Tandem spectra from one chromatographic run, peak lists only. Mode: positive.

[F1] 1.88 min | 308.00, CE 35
strong (>30%): 280.01 244.06 265.93
medium (5-30%): 202.02 245.04 209.15 175.03 208.09
weak (<5%): 180.21 237.99 223.10

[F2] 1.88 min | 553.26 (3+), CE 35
strong (>30%): 690.25 632.01 691.04 575.48 621.97 676.39 541.81 533.39 457.07 682.01
medium (5-30%): 732.91 747.09 460.81 425.63

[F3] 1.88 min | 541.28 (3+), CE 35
strong (>30%): 736.55
medium (5-30%): 491.28 509.79 737.46 525.73
weak (<5%): 679.94 497.71 498.38 626.27

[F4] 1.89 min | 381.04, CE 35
strong (>30%): 312.96 312.00

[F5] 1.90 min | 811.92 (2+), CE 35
strong (>30%): 737.49 680.93 736.80
medium (5-30%): 680.13 789.14 666.52 723.32 1166.56 1165.55 794.53 1164.59 1223.51 793.75 1067.42

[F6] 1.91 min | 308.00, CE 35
strong (>30%): 280.01 244.06 265.95
medium (5-30%): 202.00 245.06 209.14 175.11 208.16
weak (<5%): 180.16 238.10 216.16 223.06

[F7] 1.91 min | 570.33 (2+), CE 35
strong (>30%): 541.52
medium (5-30%): 561.56 505.88 482.89 539.60
weak (<5%): 491.99

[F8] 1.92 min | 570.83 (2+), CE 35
strong (>30%): 541.27 541.98
medium (5-30%): 561.51 539.49 491.98 505.78 482.99 506.56 408.37
weak (<5%): 440.40 562.40 449.48 483.97 448.77

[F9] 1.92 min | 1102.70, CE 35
strong (>30%): 665.25 666.35 1084.52 648.32 1044.32 486.27
medium (5-30%): 647.36 485.27 608.30 893.44 607.35 970.91 989.36 892.47

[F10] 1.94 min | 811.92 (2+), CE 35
strong (>30%): 737.56 680.53 736.87 788.94
medium (5-30%): 1166.50 723.18 681.34 1165.51 666.99 666.34 794.48 1223.49 1067.41 793.81

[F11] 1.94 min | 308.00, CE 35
strong (>30%): 280.02 244.08 265.93 202.08
medium (5-30%): 245.02 175.06 208.12 209.19
weak (<5%): 180.18 238.05 216.09 223.11

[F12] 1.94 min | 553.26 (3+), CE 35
strong (>30%): 631.92 691.00 690.25 541.99 676.77 575.26 733.16 621.96 481.23 538.13 457.08
medium (5-30%): 498.27 681.95 446.31

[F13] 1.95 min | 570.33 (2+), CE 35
strong (>30%): 541.49
medium (5-30%): 561.33 482.98
weak (<5%): 491.76 561.95 539.29 505.74 408.36 449.07 539.95 506.38 440.11

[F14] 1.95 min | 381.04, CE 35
strong (>30%): 312.97 312.00

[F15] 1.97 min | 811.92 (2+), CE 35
strong (>30%): 737.47 680.93
medium (5-30%): 736.67 680.15 788.86 723.40 666.53 1166.50 1165.42 793.72
weak (<5%): 1223.66 728.42 794.48 1067.42

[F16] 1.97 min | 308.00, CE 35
strong (>30%): 280.10 244.09 265.94
medium (5-30%): 202.13 245.19 209.25 175.04 208.11
weak (<5%): 180.16 216.13

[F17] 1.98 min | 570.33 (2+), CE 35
strong (>30%): 541.49
medium (5-30%): 561.52 539.60 505.80
weak (<5%): 491.97 482.96 548.46 408.42

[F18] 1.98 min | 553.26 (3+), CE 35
strong (>30%): 690.23 691.03 632.01 733.03 575.40 676.47
medium (5-30%): 541.59 681.92 542.33 621.86 425.80 481.08 747.00 451.54

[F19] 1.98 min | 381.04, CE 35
strong (>30%): 312.98 311.98

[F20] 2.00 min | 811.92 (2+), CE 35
strong (>30%): 737.40 680.95 736.65 680.22
medium (5-30%): 788.97 1166.53 666.92 723.15 1165.53 794.06 666.16 1223.53 1067.44 1164.56

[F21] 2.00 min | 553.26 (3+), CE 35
strong (>30%): 690.47 701.64 541.62 575.47
medium (5-30%): 632.58 746.96 538.46 733.11 676.60 489.55 494.84 468.20 677.56 532.10

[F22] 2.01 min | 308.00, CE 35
strong (>30%): 279.99 244.06 266.01
medium (5-30%): 202.07 245.07 175.12 209.18
weak (<5%): 208.12 180.15 222.99 238.10

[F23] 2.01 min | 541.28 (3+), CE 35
strong (>30%): 736.51
medium (5-30%): 491.42 509.61 525.60
weak (<5%): 497.88 679.76 626.17 680.38 737.37

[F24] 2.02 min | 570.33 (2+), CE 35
strong (>30%): 541.53
medium (5-30%): 561.51 505.96 539.58 483.02 491.92
weak (<5%): 408.45 548.40

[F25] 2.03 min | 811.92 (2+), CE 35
strong (>30%): 737.16 680.93
medium (5-30%): 788.97 680.14 737.93 1165.48 1166.49 723.42 666.93 794.51 793.71 1223.52 1067.43 722.79

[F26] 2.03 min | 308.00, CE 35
strong (>30%): 280.07 244.07 265.96
medium (5-30%): 202.05 245.14 209.22 174.98 208.08
weak (<5%): 238.05 180.05 223.03 216.12

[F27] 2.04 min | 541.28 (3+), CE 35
strong (>30%): 736.53
medium (5-30%): 491.34 509.66 737.36
weak (<5%): 497.82 525.71 680.06 582.87 626.40

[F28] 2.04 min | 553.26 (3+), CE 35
strong (>30%): 690.48 632.04 681.84 575.37 541.45 676.24
medium (5-30%): 481.14 677.04 621.84 457.16 529.16 680.39 701.24 747.02

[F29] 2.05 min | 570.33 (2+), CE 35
strong (>30%): 541.48
medium (5-30%): 561.26 561.94 483.02
weak (<5%): 505.79 492.03 539.34 506.46 448.95 540.00

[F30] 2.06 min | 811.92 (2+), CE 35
strong (>30%): 737.41 680.94 736.68
medium (5-30%): 680.21 789.00 1166.48 1165.53 723.13 794.07 667.07 1222.52 666.34 1066.43 738.33

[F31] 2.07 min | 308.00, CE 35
strong (>30%): 280.01 244.05 265.92
medium (5-30%): 202.03 245.04 175.04 209.18 208.16
weak (<5%): 238.04 180.15 222.94

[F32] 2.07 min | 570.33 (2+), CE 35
strong (>30%): 541.47
medium (5-30%): 561.29 506.04 492.00
weak (<5%): 539.31 561.94 482.82 548.35 449.04 408.52 440.36 483.46

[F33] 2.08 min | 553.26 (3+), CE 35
strong (>30%): 541.91 691.12 632.78 631.65 575.08 536.35 622.22 466.19 538.34 533.51 468.37 676.49 481.18 489.68

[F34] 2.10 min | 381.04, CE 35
strong (>30%): 312.99 312.01

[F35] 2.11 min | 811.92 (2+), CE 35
strong (>30%): 737.45 680.80 736.64
medium (5-30%): 680.11 788.75 794.28 1166.53 666.89 1165.50 681.45 723.42 789.40 1067.51 1066.48

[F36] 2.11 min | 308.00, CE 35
strong (>30%): 279.97 244.07 266.02
medium (5-30%): 202.10 245.15 209.19 175.06 208.12
weak (<5%): 237.98 180.05

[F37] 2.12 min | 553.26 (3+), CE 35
strong (>30%): 690.53 631.97 676.58 575.31 701.54 541.66
medium (5-30%): 733.11 425.78 527.71 457.20 451.45 622.42 623.63 621.69

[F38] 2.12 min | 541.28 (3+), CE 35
strong (>30%): 736.27 736.89
medium (5-30%): 491.39 509.75 497.79 525.67 680.05
weak (<5%): 626.24 456.47 481.90

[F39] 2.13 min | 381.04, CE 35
strong (>30%): 312.95 312.09

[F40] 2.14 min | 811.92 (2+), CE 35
strong (>30%): 737.45 680.87 736.67
medium (5-30%): 788.89 680.11 1166.48 1165.47 723.34 666.98 794.20 1223.65 666.25 1164.50 1067.48

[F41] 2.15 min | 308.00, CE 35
strong (>30%): 280.03 244.05 266.01
medium (5-30%): 202.07 245.16 209.21 208.14 175.14
weak (<5%): 180.17 238.17 223.14 216.09

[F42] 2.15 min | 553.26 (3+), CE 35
strong (>30%): 690.52 575.29 631.73
medium (5-30%): 733.03 575.95 676.51 456.97 632.50 451.54 621.84 542.27 541.41 681.55 701.30

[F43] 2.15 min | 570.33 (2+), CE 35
strong (>30%): 541.52
medium (5-30%): 561.55 539.57 483.02
weak (<5%): 505.81 491.84 548.33 506.42 449.03 408.22

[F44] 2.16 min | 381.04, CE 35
strong (>30%): 312.95 311.96

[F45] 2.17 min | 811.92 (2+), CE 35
strong (>30%): 737.13
medium (5-30%): 680.79 680.16 737.97 789.02 1166.56 681.41 723.42 1165.47 793.78 667.05 794.55 1223.61 1066.42

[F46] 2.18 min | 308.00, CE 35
strong (>30%): 280.04 244.04 266.02
medium (5-30%): 202.13 245.12 209.24 175.07 208.14
weak (<5%): 237.95 180.17 216.19

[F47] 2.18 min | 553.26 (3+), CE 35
strong (>30%): 690.57 631.96 575.45 541.77
medium (5-30%): 733.05 676.48 425.90 691.49 542.45 533.40 701.43 622.51 457.06 451.37

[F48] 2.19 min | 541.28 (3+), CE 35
strong (>30%): 736.24 736.98
medium (5-30%): 491.32 509.70 680.02 525.52
weak (<5%): 497.67 582.71 456.20 498.27 680.95

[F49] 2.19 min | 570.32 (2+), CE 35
strong (>30%): 541.49
medium (5-30%): 561.52 542.40 505.96 539.54
weak (<5%): 482.88 491.99 408.51 440.24 449.04

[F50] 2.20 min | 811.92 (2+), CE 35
strong (>30%): 737.48 736.79 680.92 788.97
medium (5-30%): 680.16 666.57 723.52 1166.53 1165.56 794.07 722.73 1222.59 728.53 1223.59

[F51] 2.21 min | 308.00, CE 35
strong (>30%): 279.97 244.05 265.98
medium (5-30%): 202.10 245.11 175.04 209.10 208.07
weak (<5%): 238.03 180.04

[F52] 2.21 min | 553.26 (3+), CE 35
strong (>30%): 690.50 533.59 541.93 575.26 631.71 676.41
medium (5-30%): 632.51 576.05 668.24 481.19 622.02 527.49 489.88 529.36

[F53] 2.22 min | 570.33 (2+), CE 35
strong (>30%): 541.28 541.92
medium (5-30%): 561.50 482.98 491.99 505.99 539.35
weak (<5%): 539.99 408.35 548.35 440.50 449.47

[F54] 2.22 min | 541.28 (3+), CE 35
strong (>30%): 736.54
medium (5-30%): 491.34 509.69 679.97 497.96
weak (<5%): 525.69 737.40 582.76

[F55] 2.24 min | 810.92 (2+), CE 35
strong (>30%): 736.55 680.03
medium (5-30%): 788.13 1164.51 722.58 665.84 1165.56 793.14 680.85 1221.61 1065.46 737.52 1066.43 727.64

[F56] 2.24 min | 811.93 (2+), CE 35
strong (>30%): 737.50 736.82 680.81 680.18 788.96
medium (5-30%): 1166.50 666.97 723.35 1165.54 681.42 794.18 1164.57 666.14 728.58

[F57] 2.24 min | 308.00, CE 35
strong (>30%): 279.99 244.10 265.96 202.02
medium (5-30%): 245.16 175.09 209.13 208.05
weak (<5%): 180.08 238.04 216.05 223.09

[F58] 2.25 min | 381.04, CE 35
strong (>30%): 312.98 311.98

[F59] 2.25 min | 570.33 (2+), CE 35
strong (>30%): 541.49
medium (5-30%): 561.51 539.59 505.76 483.03
weak (<5%): 491.74 548.50 506.39 449.11

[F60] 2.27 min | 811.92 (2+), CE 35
strong (>30%): 737.44 681.06 680.31
medium (5-30%): 736.63 666.68 1166.50 788.77 723.53 1165.50 794.43 1223.57 793.82 728.57 722.77

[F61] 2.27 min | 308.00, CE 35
strong (>30%): 280.10 244.11 265.94
medium (5-30%): 202.06 245.11 208.07 175.01 209.17
weak (<5%): 238.03 180.10 216.05 223.09

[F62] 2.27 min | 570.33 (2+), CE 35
strong (>30%): 541.46
medium (5-30%): 561.35 505.96 539.58
weak (<5%): 491.88 561.96 482.75 408.26

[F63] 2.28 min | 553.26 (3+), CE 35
strong (>30%): 631.94 691.13 732.91 676.53 690.35 538.35 541.89 621.74 575.65 701.36 529.44 681.54 747.00 533.58

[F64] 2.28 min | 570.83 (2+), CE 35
strong (>30%): 541.54
medium (5-30%): 561.51 542.42 539.52 505.96
weak (<5%): 491.93 482.94 449.18

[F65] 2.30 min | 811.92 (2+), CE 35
strong (>30%): 737.47 680.69 736.66
medium (5-30%): 788.98 1166.52 666.68 1165.53 681.36 680.02 723.44 794.06 1223.59 1067.51 1222.72

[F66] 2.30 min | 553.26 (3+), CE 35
strong (>30%): 690.48 541.96 676.50 575.36 733.01 631.68 621.86
medium (5-30%): 701.49 632.32 529.52 466.23 538.31 457.19 460.62

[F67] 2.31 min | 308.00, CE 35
strong (>30%): 279.99 244.07 265.93
medium (5-30%): 202.09 245.04 175.02 208.09 209.14
weak (<5%): 237.95 180.16

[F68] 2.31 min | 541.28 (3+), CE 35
strong (>30%): 736.48
medium (5-30%): 491.28 509.64 680.02 525.70 497.84
weak (<5%): 737.45 582.84 626.33 482.11

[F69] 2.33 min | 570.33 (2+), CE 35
strong (>30%): 541.50
medium (5-30%): 561.53 542.35 539.56 492.01
weak (<5%): 483.03 505.76 506.42 408.46 440.37

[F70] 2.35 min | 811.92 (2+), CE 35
strong (>30%): 737.34 680.66 736.62
medium (5-30%): 789.08 737.98 679.95 1166.58 723.34 681.45 1165.50 794.19 1067.54 666.83 1223.56

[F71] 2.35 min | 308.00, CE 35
strong (>30%): 279.97 244.11 266.00 202.07
medium (5-30%): 245.16 209.08 208.04 175.10
weak (<5%): 180.14 238.12 222.96

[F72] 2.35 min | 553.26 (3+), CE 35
strong (>30%): 690.23 690.93 575.51 541.69 632.51 631.78 676.49 701.50 425.75 732.99
medium (5-30%): 747.02 457.02 621.88 538.15

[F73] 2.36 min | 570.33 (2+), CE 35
strong (>30%): 541.48
medium (5-30%): 539.53 561.28 483.03
weak (<5%): 491.82 505.77 561.93 408.43 548.42 506.40 449.14

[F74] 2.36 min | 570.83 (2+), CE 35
strong (>30%): 541.28 541.98
medium (5-30%): 505.94 561.28 492.04 482.89 561.96 539.45
weak (<5%): 540.13 408.50 449.14 548.57 440.44

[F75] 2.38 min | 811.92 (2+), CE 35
strong (>30%): 737.18 680.94
medium (5-30%): 680.16 737.92 788.97 794.10 666.92 1166.50 723.51 1165.54 1223.51 1164.49
weak (<5%): 1067.49 722.75

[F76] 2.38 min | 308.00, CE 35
strong (>30%): 280.01 244.06 266.02
medium (5-30%): 201.98 245.10 209.11 175.01 208.14
weak (<5%): 180.15 216.12

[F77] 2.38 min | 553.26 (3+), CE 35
strong (>30%): 690.44 632.00 575.43 541.73 746.96 701.54
medium (5-30%): 681.59 676.92 425.81 457.07 481.13 621.67 451.41 538.46

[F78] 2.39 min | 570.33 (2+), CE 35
strong (>30%): 541.46
medium (5-30%): 561.52 491.93 482.99
weak (<5%): 505.74 539.27 539.89 408.22 548.33 440.21

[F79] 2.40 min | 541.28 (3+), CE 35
strong (>30%): 736.51
medium (5-30%): 491.41 509.79 525.54 497.98
weak (<5%): 737.50 679.77 680.37

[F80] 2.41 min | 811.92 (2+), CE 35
strong (>30%): 737.57 736.83 680.92 680.14 788.99
medium (5-30%): 1166.46 666.97 1165.46 723.54 722.84 793.72 1223.50 794.49 666.13

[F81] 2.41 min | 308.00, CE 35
strong (>30%): 279.98 244.09 266.03 202.01
medium (5-30%): 245.10 209.11 208.14 175.08
weak (<5%): 237.91 180.19 216.13

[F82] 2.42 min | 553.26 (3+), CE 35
strong (>30%): 690.46 631.83 575.54 541.88
medium (5-30%): 457.04 676.29 621.91 701.55 533.48 529.60 677.05 481.38 747.00 622.92

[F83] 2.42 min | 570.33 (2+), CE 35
strong (>30%): 541.49
medium (5-30%): 561.51 506.06
weak (<5%): 482.97 539.33 491.75 539.94 548.22

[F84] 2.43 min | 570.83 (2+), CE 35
strong (>30%): 541.32 541.95
medium (5-30%): 561.27 539.53 492.01 562.03 482.99 408.50 505.75
weak (<5%): 506.38 548.34 448.97

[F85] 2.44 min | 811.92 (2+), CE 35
strong (>30%): 737.44 680.79
medium (5-30%): 736.57 788.84 680.04 723.12 1166.58 1165.54 666.65 681.45 794.11 789.48 1223.53 1066.53

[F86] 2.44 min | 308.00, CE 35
strong (>30%): 280.02 244.04 265.96
medium (5-30%): 202.00 245.08 209.19 175.04 208.22
weak (<5%): 180.19 238.08 222.89

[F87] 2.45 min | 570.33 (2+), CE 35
strong (>30%): 541.50
medium (5-30%): 561.52 506.04 539.60 482.95 491.99
weak (<5%): 408.48 548.55

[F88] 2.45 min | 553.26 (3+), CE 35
strong (>30%): 690.56 632.11 621.99
medium (5-30%): 575.51 541.70 691.36 542.46 676.52 732.81 481.19 481.89 677.45 701.50 821.23

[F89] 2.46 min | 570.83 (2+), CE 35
strong (>30%): 541.52
medium (5-30%): 561.54 542.32 539.57 506.00
weak (<5%): 491.89 482.99 408.39 440.41 449.13

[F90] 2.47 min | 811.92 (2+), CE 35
strong (>30%): 737.50 736.81 680.65
medium (5-30%): 788.76 723.45 1166.64 794.08 666.95 1165.59 681.37 679.90 1223.52 666.14 728.60

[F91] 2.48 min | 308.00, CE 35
strong (>30%): 279.97 244.10 265.96
medium (5-30%): 202.06 245.15 175.12 209.19 208.14
weak (<5%): 180.10 238.16

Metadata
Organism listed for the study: Spinacia oleracea
Mass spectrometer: LTQ-FT (Thermo Fisher Scientific)
Sample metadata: organism: Spinacia oleracea; cultivar: Kurohaminstarland; tissue: leaf
Title: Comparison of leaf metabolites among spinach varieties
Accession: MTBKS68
